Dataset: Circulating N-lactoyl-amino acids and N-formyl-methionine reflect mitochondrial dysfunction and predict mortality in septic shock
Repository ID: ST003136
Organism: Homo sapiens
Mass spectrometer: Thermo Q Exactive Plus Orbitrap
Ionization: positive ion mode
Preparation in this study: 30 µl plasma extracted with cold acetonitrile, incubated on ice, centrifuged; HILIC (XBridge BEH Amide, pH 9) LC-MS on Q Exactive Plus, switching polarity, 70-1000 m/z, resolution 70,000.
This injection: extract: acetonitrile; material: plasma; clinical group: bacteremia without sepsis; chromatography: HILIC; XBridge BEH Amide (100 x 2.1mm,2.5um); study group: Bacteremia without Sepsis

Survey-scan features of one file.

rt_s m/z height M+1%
234 97.065 3.3e4 -
234 312.782 3.3e4 -
236 80.948 8.6e5 -
236 134.027 3.4e5 -
236 82.945 3.3e5 -
236 173.165 1.4e5 -
236 362.081 1.3e5 -
236 198.862 1.1e5 -
236 138.907 1.1e5 -
236 88.022 1.1e5 -
236 186.113 9.1e4 -
236 190.077 9.0e4 -
236 263.103 8.8e4 -
236 254.824 7.2e4 -
236 140.904 7.0e4 -
236 291.119 6.9e4 -
236 172.133 5.7e4 -
236 291.069 5.1e4 -
236 237.087 5.0e4 -
236 217.069 4.8e4 -
236 482.229 4.5e4 -
236 245.186 4.3e4 -
236 200.859 4.1e4 -
236 153.055 3.7e4 -
236 382.201 3.6e4 -
236 272.795 3.6e4 -
236 352.916 3.3e4 -
237 224.128 3.3e5 11
237 235.058 1.3e5 -
237 313.101 1.1e5 -
237 224.074 9.6e4 -
237 290.160 9.1e4 -
237 300.181 5.3e4 -
237 136.048 4.2e4 -
237 421.147 4.0e4 -
237 294.957 3.7e4 -
238 174.113 1.5e5 -
238 174.998 9.8e4 -
238 236.998 7.9e4 -
238 275.106 7.0e4 -
238 238.071 5.6e4 -
238 227.053 4.5e4 -
239 158.027 3.5e5 -
239 416.593 3.9e4 -
239 217.082 3.8e4 -
239 202.994 3.5e4 -
239 195.088 3.5e4 -
241 104.992 2.6e5 -
241 160.133 2.4e5 -
241 73.076 1.8e5 -
241 554.144 1.1e5 -
241 159.970 4.5e4 -
241 251.128 4.2e4 -
241 374.254 4.2e4 -
241 200.005 4.0e4 -
241 205.051 3.8e4 -
241 484.093 3.3e4 -
242 86.096 8.3e5 -
242 244.154 5.6e5 13
242 525.330 4.7e5 24
242 522.154 2.9e5 23
242 307.020 2.5e5 -
242 533.092 7.5e4 -
242 309.017 7.3e4 -
242 176.038 4.9e4 -
242 128.954 3.5e4 -
243 138.055 5.1e5 -
243 219.170 4.3e5 -
243 157.076 3.4e5 -
243 265.035 2.4e5 -
243 701.204 1.9e5 33
243 679.223 1.6e5 -
243 175.086 1.5e5 -
243 117.114 1.4e5 -
243 547.312 8.2e4 -
243 462.197 6.0e4 -
243 139.988 5.2e4 -
243 321.038 5.1e4 -
243 467.152 3.9e4 -
244 132.081 7.4e5 -
244 130.065 4.9e5 -
244 206.095 4.5e5 -
244 431.169 4.3e5 -
244 475.133 3.5e5 21
244 560.307 2.8e5 27
244 271.075 2.4e5 -
244 117.057 2.2e5 -
244 143.073 1.8e5 -
244 293.057 1.7e5 -
244 351.032 1.5e5 -
244 115.054 1.2e5 -
244 565.261 1.1e5 -
244 394.995 1.1e5 -
244 142.065 1.0e5 -
244 607.312 9.8e4 -
244 338.150 9.4e4 -
244 219.076 8.5e4 -
244 176.128 8.2e4 -
244 390.121 7.3e4 -
244 290.035 7.2e4 -
